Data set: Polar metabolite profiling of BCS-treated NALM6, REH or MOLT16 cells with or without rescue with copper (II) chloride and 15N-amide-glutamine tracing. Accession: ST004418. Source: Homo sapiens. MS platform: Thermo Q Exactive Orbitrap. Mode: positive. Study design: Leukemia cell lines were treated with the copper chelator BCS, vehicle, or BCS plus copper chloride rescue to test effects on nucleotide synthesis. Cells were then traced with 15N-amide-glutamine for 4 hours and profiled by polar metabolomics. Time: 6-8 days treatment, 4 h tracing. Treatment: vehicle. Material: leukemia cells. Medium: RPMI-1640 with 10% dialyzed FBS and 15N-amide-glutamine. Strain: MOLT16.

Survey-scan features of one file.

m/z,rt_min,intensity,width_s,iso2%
177.044,8.62,4.8e5,10,-
179.041,8.62,4.8e5,10,-
497.059,8.62,4.5e5,10,-
707.071,8.62,4.1e5,13,-
285.046,8.62,3.9e5,10,-
172.072,8.62,3.8e5,13,-
237.108,8.62,3.8e5,17,-
347.057,8.62,3.7e5,13,-
393.049,8.62,3.7e5,12,-
391.052,8.62,3.7e5,12,-
501.054,8.62,3.7e5,10,-
442.059,8.62,3.4e5,9,-
721.051,8.62,2.7e5,9,-
375.090,8.62,2.6e5,17,-
228.050,8.62,2.5e5,17,-
287.043,8.62,2.5e5,7,-
315.068,8.62,2.4e5,15,-
503.051,8.62,2.0e5,6,-
122.070,8.62,2.0e5,9,-
274.055,8.62,1.8e5,32,-
379.133,8.62,1.6e5,10,-
319.063,8.65,5.2e5,42,-
338.097,8.65,5.0e5,16,-
204.064,8.65,2.6e5,13,-
194.085,8.65,2.4e5,70,-
366.131,8.65,2.1e5,9,-
213.160,8.65,2.0e5,168,-
351.102,8.65,1.7e5,13,-
342.101,8.65,1.7e5,26,-
336.139,8.65,1.7e5,17,-
276.194,8.65,1.6e5,6,-
411.120,8.67,6.3e5,7,-
170.045,8.67,4.3e5,9,-
124.073,8.67,4.2e5,7,-
310.124,8.67,3.0e5,23,-
111.019,8.67,2.9e5,10,-
310.111,8.67,1.8e5,60,-
190.108,8.67,1.7e5,15,-
357.139,8.67,1.6e5,32,-
114.055,8.70,8.4e5,15,-
